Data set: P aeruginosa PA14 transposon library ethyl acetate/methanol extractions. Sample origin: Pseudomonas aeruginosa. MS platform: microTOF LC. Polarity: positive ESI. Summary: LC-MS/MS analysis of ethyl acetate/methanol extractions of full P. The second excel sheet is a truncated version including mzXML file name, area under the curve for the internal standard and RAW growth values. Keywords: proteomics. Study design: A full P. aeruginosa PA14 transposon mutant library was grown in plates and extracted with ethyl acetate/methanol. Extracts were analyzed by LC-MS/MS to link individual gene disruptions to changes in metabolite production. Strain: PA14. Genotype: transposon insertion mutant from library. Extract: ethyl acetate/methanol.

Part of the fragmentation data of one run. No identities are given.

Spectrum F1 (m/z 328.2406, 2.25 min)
strong (>30%): 215.1413 229.1561
medium (5-30%): 70.0676 72.0797 86.1025 183.1534 209.0944 211.1450 216.1474 230.1568

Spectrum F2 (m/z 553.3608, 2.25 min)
strong (>30%): 244.1315
medium (5-30%): 147.0806 183.1510 211.1455 245.1323
weak (<5%): 70.0663 130.0543 169.1372 229.1553 310.2115

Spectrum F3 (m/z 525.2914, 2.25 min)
strong (>30%): 244.1319
medium (5-30%): 130.0516 147.0770 197.1278 245.1335 247.1099 376.1407 394.1719
weak (<5%): 227.1053 275.1356

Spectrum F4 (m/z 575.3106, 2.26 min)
strong (>30%): 120.0824 217.1330 245.1315 331.1630 428.2133 575.3062
medium (5-30%): 211.1409 226.1174 244.1346 429.2137

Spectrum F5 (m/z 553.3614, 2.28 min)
strong (>30%): 244.1323
medium (5-30%): 147.0779 183.1503 211.1463 245.1340
weak (<5%): 130.0520 169.1353 227.1054 310.2131

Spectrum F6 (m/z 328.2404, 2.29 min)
strong (>30%): 215.1399 229.1555
medium (5-30%): 70.0654 87.1025 169.1307 183.1483 216.1460 230.1118 251.1334 276.1721

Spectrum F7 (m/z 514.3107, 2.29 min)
strong (>30%): 155.0824 197.1270 243.1362 284.1245 415.2186
medium (5-30%): 169.1362 187.0731 244.1297 302.1363 416.2212

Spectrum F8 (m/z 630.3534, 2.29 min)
strong (>30%): 244.1325
medium (5-30%): 129.1028 147.0801 217.1248 227.1069 240.1348 245.1399 369.1884 391.2036 415.2002

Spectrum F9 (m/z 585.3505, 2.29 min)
strong (>30%): 183.1513 198.1292 211.1470 226.1199 339.1992 355.1618 357.1766 455.2124 472.2440 473.2514

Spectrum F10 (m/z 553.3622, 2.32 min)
strong (>30%): 244.1331
medium (5-30%): 147.0783 183.1504 211.1452 227.1041 245.1334 310.2146
weak (<5%): 70.0660 197.1307 343.2013

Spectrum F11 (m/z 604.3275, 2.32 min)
strong (>30%): 169.1364 197.1310 227.1058 233.1319 261.1257 326.1717 360.1956 489.2344
medium (5-30%): 136.0773 441.2332

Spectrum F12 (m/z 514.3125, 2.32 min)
strong (>30%): 155.0850 284.1272 415.2191
medium (5-30%): 159.0784 169.1361 187.0750 197.1292 229.1615 243.1379 318.1664

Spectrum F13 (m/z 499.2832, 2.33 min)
strong (>30%): 217.1206 266.1240 346.1566 474.1982 475.2091
medium (5-30%): 181.0964 211.1450 235.1053 318.1628 363.1863

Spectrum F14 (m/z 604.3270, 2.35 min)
strong (>30%): 136.0774 169.1359 197.1314 227.1056 233.1314 261.1271 326.1733 360.1951 489.2353
medium (5-30%): 441.2378

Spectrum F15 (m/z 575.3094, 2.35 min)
strong (>30%): 217.1353 226.1219 245.1326 331.1631 428.2153
medium (5-30%): 120.0824 234.1113 246.1367 314.1395 429.2137

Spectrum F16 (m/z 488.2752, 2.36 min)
strong (>30%): 120.0821 147.0776 217.1363 244.1301 245.1317 341.1841
medium (5-30%): 70.0615 229.1819 279.1317 342.1862

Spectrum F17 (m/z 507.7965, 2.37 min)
strong (>30%): 181.1011 208.1146 217.1218 266.1264 314.1684 363.1805 474.2200
medium (5-30%): 155.1079 235.1235 328.1845

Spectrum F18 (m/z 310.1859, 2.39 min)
strong (>30%): 70.0666 147.1139 217.1352 226.1601 244.1653
medium (5-30%): 84.0795 104.0557 120.0839 130.0881 300.1721

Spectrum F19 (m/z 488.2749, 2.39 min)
strong (>30%): 217.1352 244.1306 245.1314 341.1827
medium (5-30%): 98.0630 120.0839 147.0764 195.1156 213.1271 342.1782

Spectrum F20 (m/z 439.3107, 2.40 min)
strong (>30%): 183.1511 211.1473 229.1555 326.2043
medium (5-30%): 70.0677 86.1002 98.0630 213.1317 261.1401 327.2162

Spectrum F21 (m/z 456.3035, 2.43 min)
strong (>30%): 101.0712 169.1387 197.1299 198.1267 226.1198 242.1490 243.1377 357.2120
medium (5-30%): 260.1626 358.2187

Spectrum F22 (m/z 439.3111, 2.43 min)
strong (>30%): 183.1508 211.1453 229.1587 326.2074
medium (5-30%): 116.0714 167.1192 184.1536 212.1536 230.1527 327.2077

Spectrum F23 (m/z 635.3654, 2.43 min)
strong (>30%): 217.1216 314.1731
medium (5-30%): 70.0659 147.0800 229.1540 244.1322 279.1354 315.1689 341.1856 360.2022

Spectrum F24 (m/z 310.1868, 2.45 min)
strong (>30%): 70.0650 120.0841 130.0886 147.1155 217.1364 244.1693
medium (5-30%): 84.0839 104.0532 226.1566 245.1360

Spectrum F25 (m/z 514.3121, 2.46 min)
strong (>30%): 229.1559
medium (5-30%): 159.0768 187.0742 230.1571
weak (<5%): 170.0461 231.1627 241.1249 275.1464 289.7456 355.1523

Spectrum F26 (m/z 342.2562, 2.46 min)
strong (>30%): 229.1558
medium (5-30%): 70.0642 86.0974 129.1031 183.1501 197.1244 211.1443 226.1525 230.1642
weak (<5%): 126.0631

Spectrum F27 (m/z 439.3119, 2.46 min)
strong (>30%): 183.1525 211.1458 229.1547 326.2123
medium (5-30%): 70.0648 86.1004 116.0707 184.1547 212.1551 213.1227

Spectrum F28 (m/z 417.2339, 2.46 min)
strong (>30%): 127.0892 155.0841
medium (5-30%): 70.0666 120.0846 126.0560 156.0852 202.1098 216.1238 242.1455 245.1331

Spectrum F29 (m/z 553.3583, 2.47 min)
strong (>30%): 229.1554
medium (5-30%): 167.0859 183.1490 195.0822 211.1476 212.1039 230.1202 239.1391 309.1444 325.1919

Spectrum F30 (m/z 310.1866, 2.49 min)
strong (>30%): 120.0840 147.1143 217.1373 244.1688
medium (5-30%): 70.0673 84.0826 104.0530 181.1030 226.1554 300.1723

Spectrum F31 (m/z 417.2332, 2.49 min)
strong (>30%): 127.0890 155.0847
medium (5-30%): 116.0718 120.0872 156.0857 217.1348 244.1726 257.1324 263.1458 274.1519

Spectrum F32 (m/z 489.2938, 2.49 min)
strong (>30%): 136.0773 183.1517 211.1469 233.1312 245.1310 261.1255 279.1372
medium (5-30%): 116.0710 234.1363 376.1914

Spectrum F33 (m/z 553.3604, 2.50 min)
strong (>30%): 212.1054 229.1567
medium (5-30%): 183.1523 195.0769 211.1472 309.1485 325.1882 326.1805 343.2014 440.2506

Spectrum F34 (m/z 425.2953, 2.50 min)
strong (>30%): 169.1370 183.1507 197.1315 211.1463 215.1394
medium (5-30%): 98.0633 116.0740 212.1473 289.0181 310.2163

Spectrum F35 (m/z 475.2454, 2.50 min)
strong (>30%): 171.0784 229.1568
medium (5-30%): 154.0587 183.1473 213.1327 219.0839 230.1593 238.0373 378.1617 409.1199

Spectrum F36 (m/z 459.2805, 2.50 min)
strong (>30%): 169.1360 263.1423 360.1920
medium (5-30%): 170.1430 197.1325 217.1383 229.1590 245.1260 264.1440 361.1947

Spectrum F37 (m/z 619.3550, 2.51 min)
strong (>30%): 244.1691
medium (5-30%): 129.1054 184.0801 201.1128 226.1581 229.1239 233.1262 376.1771 391.2401 488.2973

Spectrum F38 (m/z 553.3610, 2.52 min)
strong (>30%): 212.1056 229.1565
medium (5-30%): 183.1509 184.1101 211.1460 230.1604 309.1473 325.1888 343.1994 440.2501

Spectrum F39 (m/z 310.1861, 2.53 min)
strong (>30%): 147.1154 217.1345 244.1668
medium (5-30%): 70.0651 84.0829 218.1369 226.1553 245.1600 300.1724 301.1714

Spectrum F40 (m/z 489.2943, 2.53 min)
strong (>30%): 136.0781 183.1498 211.1464 233.1309 261.1254 279.1321
medium (5-30%): 116.0703 234.1335 263.1395 376.1884

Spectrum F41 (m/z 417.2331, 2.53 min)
strong (>30%): 127.0881 155.0813
medium (5-30%): 116.0698 120.0813 128.0890 229.1573 233.0865 274.1527 289.0075 302.1541

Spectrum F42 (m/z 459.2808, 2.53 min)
strong (>30%): 169.1350 263.1398 360.1938
medium (5-30%): 70.0657 170.1347 195.1131 197.1311 264.1432 348.1948 361.1965

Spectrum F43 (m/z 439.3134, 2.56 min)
strong (>30%): 183.1505 211.1441 229.1554 326.2077
medium (5-30%): 70.0660 86.0979 98.0620 184.1533 230.1588 327.2103

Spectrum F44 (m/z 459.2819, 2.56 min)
strong (>30%): 263.1400 360.1919
medium (5-30%): 70.0675 126.0567 169.1338 195.1161 197.1299 264.1451 348.1920 361.1925

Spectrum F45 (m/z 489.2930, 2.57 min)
strong (>30%): 245.1317
medium (5-30%): 70.0666 120.0821 136.0828 154.0756 211.1491 217.1367 229.1523 233.1256 246.1378

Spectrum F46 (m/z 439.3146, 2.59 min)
strong (>30%): 183.1512 211.1462 229.1557 326.2090
medium (5-30%): 70.0671 86.0968 184.1548 195.1155 230.1606 327.2119

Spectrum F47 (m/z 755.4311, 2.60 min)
strong (>30%): 212.1043 229.1570 440.2491
medium (5-30%): 167.0838 184.1115 230.1571 316.1555 343.2006 441.2499 527.2383

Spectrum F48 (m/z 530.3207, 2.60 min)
strong (>30%): 229.1557
medium (5-30%): 120.0811 127.0798 130.0685 155.0856 218.1434 239.0992 284.1457 286.1804 383.2227

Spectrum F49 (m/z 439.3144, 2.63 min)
strong (>30%): 183.1504 211.1461 229.1563 326.2088
medium (5-30%): 70.0673 86.0976 116.0719 184.1541 212.1480 230.1606

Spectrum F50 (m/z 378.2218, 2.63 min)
strong (>30%): 70.0660 167.0838 175.0669 212.1043 229.1560 230.1577
medium (5-30%): 157.0600 184.1079 300.1303 309.1499

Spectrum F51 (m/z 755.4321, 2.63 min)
strong (>30%): 212.1049 229.1558 440.2506
medium (5-30%): 184.1103 213.1059 230.1592 316.1513 343.1976 413.1991 441.2546

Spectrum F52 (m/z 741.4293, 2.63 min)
strong (>30%): 155.0811 217.1393 230.1133 337.2281 484.2851 512.2853 513.2892
medium (5-30%): 338.2281 365.2245 440.2531

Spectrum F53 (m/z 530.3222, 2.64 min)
strong (>30%): 155.0834 229.1577 286.1723
medium (5-30%): 120.0829 217.1428 230.1587 244.1357 284.1397 376.2261 383.2183

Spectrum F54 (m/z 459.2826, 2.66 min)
strong (>30%): 263.1395 360.1932
medium (5-30%): 98.0639 166.0858 169.1351 197.1296 264.1418 265.1490 361.1986 364.2174

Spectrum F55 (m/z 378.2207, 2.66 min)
strong (>30%): 70.0656 120.0831 167.0854 229.1585
medium (5-30%): 151.0896 183.1547 184.1048 230.1542 232.1039 304.1755

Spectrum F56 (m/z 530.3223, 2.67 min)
strong (>30%): 229.1572 230.1575 286.1763
medium (5-30%): 120.0855 127.0863 155.0849 217.1349 245.1302 302.1538 383.2322

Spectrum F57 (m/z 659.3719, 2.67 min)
strong (>30%): 227.1026 344.1838
medium (5-30%): 70.0698 169.0953 199.1116 229.1280 245.1166 316.1570 345.1873 492.2475

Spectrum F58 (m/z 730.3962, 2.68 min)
strong (>30%): 244.1673
medium (5-30%): 130.0872 147.1155 167.0826 217.1341 226.1595 245.1661 340.1325 487.2013 488.2847

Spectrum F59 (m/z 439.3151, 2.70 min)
strong (>30%): 183.1511 211.1472
medium (5-30%): 70.0670 86.0973 116.0739 184.1548 212.1490 229.1567 324.2282 326.2094

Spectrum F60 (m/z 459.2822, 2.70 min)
strong (>30%): 197.1296 263.1405 360.1926
medium (5-30%): 70.0669 169.1330 217.1371 264.1467 361.1939 364.2201
weak (<5%): 239.0891
